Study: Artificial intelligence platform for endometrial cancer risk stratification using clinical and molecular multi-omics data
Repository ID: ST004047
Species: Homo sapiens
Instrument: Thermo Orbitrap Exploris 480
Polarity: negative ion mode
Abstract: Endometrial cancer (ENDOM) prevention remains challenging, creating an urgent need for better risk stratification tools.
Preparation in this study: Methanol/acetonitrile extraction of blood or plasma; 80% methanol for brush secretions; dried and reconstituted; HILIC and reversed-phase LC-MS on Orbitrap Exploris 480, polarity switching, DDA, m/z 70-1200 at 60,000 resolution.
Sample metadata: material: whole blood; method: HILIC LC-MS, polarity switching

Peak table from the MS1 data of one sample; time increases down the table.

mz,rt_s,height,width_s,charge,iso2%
970.993,414,1.4e6,9,-,-
434.014,414,1.3e6,5,-,-
948.990,414,1.3e6,5,-,-
866.987,414,1.1e6,5,-,-
447.035,415,7.9e6,5,1,14
365.031,415,5.5e6,5,1,-
283.028,415,5.2e6,5,-,-
597.018,415,3.1e6,5,1,24
157.021,415,3.0e6,5,-,-
761.023,415,3.0e6,5,1,-
687.008,415,2.9e6,5,-,-
918.011,415,2.2e6,3,-,-
82.784,415,1.5e6,5,-,-
963.029,415,1.3e6,3,-,-
1103.072,415,1.3e6,3,-,-
611.040,415,1.2e6,5,-,-
241.068,415,1.1e6,4,-,-
485.024,415,1.0e6,5,-,-
73.784,415,7.4e5,4,-,-
769.011,415,7.9e6,5,1,24
693.059,415,6.2e6,4,1,44
1015.019,415,6.1e6,5,1,-
775.061,415,5.6e6,4,1,36
857.064,415,4.2e6,4,1,63
679.020,415,3.4e6,5,1,41
939.067,415,3.1e6,4,1,50
351.009,415,2.3e6,4,-,-
529.038,415,2.0e6,6,-,-
357.029,415,1.8e6,4,-,-
440.999,415,1.6e6,4,-,-
836.008,415,1.3e6,5,-,-
929.990,415,1.1e6,7,-,-
291.083,415,8.8e5,3,-,-
433.012,416,3.6e6,5,-,-
515.015,416,2.8e6,5,-,-
671.076,416,2.6e6,4,1,-
73.673,416,2.5e6,5,-,-
353.045,416,2.5e6,5,-,-
649.095,416,2.2e6,3,-,-
843.026,416,1.7e6,5,-,-
1045.036,416,1.6e6,3,-,-
865.027,416,1.4e6,11,-,-
267.047,416,1.3e6,4,-,-
1030.992,416,1.1e6,3,-,-
214.049,416,1.0e6,5,-,-
403.021,416,9.5e5,4,-,-
343.995,416,8.2e5,4,-,-
289.029,417,2.0e6,5,-,-
754.005,417,1.7e6,5,-,-
713.003,417,1.7e6,5,-,-
806.987,417,1.8e6,8,-,-
141.029,417,1.1e6,21,-,-
689.071,417,1.0e6,13,-,-
296.038,417,6.1e5,6,-,-
141.010,418,5.1e6,15,-,-
141.011,418,4.5e6,5,-,-
791.982,418,3.5e6,5,-,-
318.019,418,1.5e6,7,-,-
469.073,418,1.4e6,7,-,-
673.974,418,1.0e6,7,-,-
657.498,418,9.3e5,5,-,-
592.028,418,7.9e5,7,-,-
910.992,418,7.9e5,8,-,-
421.052,418,6.9e5,8,-,-
482.026,418,6.2e5,5,-,-
427.018,419,6.0e6,38,-,-
709.979,419,3.5e6,3,-,-
696.989,419,1.6e6,7,-,-
792.483,419,1.5e6,3,-,-
780.504,419,1.2e6,3,-,-
840.971,419,1.2e6,7,-,-
1082.985,419,1.2e6,5,-,-
73.029,419,1.1e6,22,-,-
305.041,419,9.4e5,9,-,-
837.979,419,8.9e5,7,-,-
942.996,419,8.7e5,10,-,-
770.945,419,8.2e5,18,-,-
717.965,419,8.1e5,4,-,-
718.046,419,7.8e5,5,-,-
236.015,419,6.3e5,9,-,-
346.019,419,6.1e5,10,-,-
100.335,419,5.9e5,4,-,-
729.975,419,5.3e5,7,-,-
926.967,419,3.9e6,6,-,-
844.963,419,2.5e6,7,-,-
750.980,419,2.5e6,7,1,-
668.977,419,1.7e6,6,-,-
803.962,419,1.5e6,7,-,-
1024.943,419,1.4e6,5,-,-
874.485,419,1.4e6,3,-,-
885.965,419,1.2e6,6,-,-
758.967,419,1.2e6,5,-,-
387.051,419,1.2e6,9,-,-
710.480,419,1.1e6,6,-,-
833.485,419,1.0e6,7,-,-
881.972,419,9.8e5,5,-,-
1059.023,419,9.6e5,5,-,-
1037.990,419,8.4e5,4,-,-
1016.958,419,8.2e5,4,-,-
771.072,419,8.0e5,12,-,-
576.998,419,7.9e5,6,-,-
845.465,419,7.8e5,8,-,-
1106.945,419,6.9e5,7,-,-
1032.931,419,6.7e5,6,-,-
832.982,420,2.7e6,5,-,-
361.061,420,2.2e6,19,-,-
443.064,420,1.9e6,17,-,-
420.056,420,1.5e6,7,-,-
799.969,420,1.2e6,5,-,-
1049.970,420,9.9e5,7,-,-
673.027,420,8.5e5,7,-,-
934.954,420,7.4e5,9,-,-
919.982,420,7.3e5,9,1,-
877.037,420,7.3e5,9,-,-
891.968,420,6.1e5,3,-,-
1091.976,420,6.0e5,4,-,-
856.970,421,4.2e6,5,1,-
938.974,421,2.4e6,4,-,-
674.978,421,1.5e6,3,-,-
809.965,421,1.5e6,4,-,-
525.067,421,1.5e6,8,-,-
756.980,421,1.4e6,4,-,-
715.982,421,1.4e6,3,-,-
1044.936,421,1.3e6,4,-,-
607.068,421,1.0e6,11,-,-
850.967,421,1.0e6,4,-,-
755.977,421,8.5e5,7,-,-
903.952,421,7.6e5,3,-,-
810.468,421,6.6e5,3,-,-
817.953,421,6.5e5,4,-,-
932.967,421,5.6e5,3,-,-
155.032,421,5.2e5,3,-,-
422.054,421,4.9e5,7,-,-
774.966,421,5.8e6,5,1,13
501.057,421,3.4e6,7,1,-
583.061,421,2.0e6,7,1,-
962.934,421,1.7e6,3,-,-
880.929,421,1.6e6,3,-,-
670.888,421,1.4e6,3,-,-
768.964,421,1.3e6,4,-,-
568.950,421,1.1e6,5,-,-
686.961,421,1.0e6,5,-,-
732.956,421,9.7e5,3,-,-
751.481,421,8.0e5,12,-,-
834.893,421,6.8e5,3,-,-
340.051,421,6.0e5,7,-,-
959.039,421,4.7e5,6,-,-
419.053,422,5.7e6,7,-,-
337.050,422,3.1e6,8,1,-
342.876,422,2.3e6,3,-,-
727.962,422,1.3e6,4,-,-
650.953,422,1.1e6,5,-,-
752.891,422,1.1e6,3,-,-
790.939,422,1.1e6,5,-,-
238.891,422,1.0e6,3,-,-
862.947,422,9.9e5,6,-,-
798.927,422,9.4e5,5,-,-
141.031,422,7.5e5,5,-,-
814.959,422,6.9e5,4,-,-
780.944,422,6.8e5,5,-,-
942.941,422,5.5e5,11,-,-
829.935,422,5.4e5,5,-,-
985.954,422,4.7e5,4,-,-
260.873,423,2.8e6,5,-,-
424.879,423,2.0e6,5,-,-
178.963,423,1.8e6,5,-,-
588.886,423,1.8e6,4,-,-
202.941,423,1.6e6,5,-,-
98.956,423,1.6e6,6,-,-
506.883,423,1.6e6,4,-,-
380.925,423,1.4e6,5,-,-
486.947,423,8.5e5,3,-,-
216.919,423,7.9e5,5,-,-
240.938,423,7.3e5,5,-,-
216.909,423,6.8e5,4,-,-
209.054,423,6.5e5,12,-,-
202.950,423,4.6e5,3,-,-
116.972,423,4.2e6,3,-,-
362.982,423,4.0e6,3,-,-
418.973,423,3.0e6,4,-,-
582.979,423,2.6e6,3,-,-
526.988,423,2.4e6,4,-,-
280.979,423,2.3e6,3,-,-
500.976,423,2.2e6,4,-,-
298.922,423,2.0e6,5,-,-
444.985,423,2.0e6,3,-,-
664.982,423,2.0e6,4,-,-
462.929,423,1.9e6,5,-,-
626.933,423,1.9e6,5,-,-
708.937,423,1.9e6,5,-,-
396.991,423,1.8e6,3,-,-
544.931,423,1.7e6,5,-,-
118.942,423,1.7e6,5,-,-
118.970,423,1.5e6,3,-,-
746.985,423,1.5e6,7,-,-
828.989,423,1.3e6,9,-,-
375.008,423,9.2e5,5,-,-
322.941,423,7.9e5,4,-,-
198.058,423,7.6e5,21,-,-
878.960,423,4.9e5,5,-,-
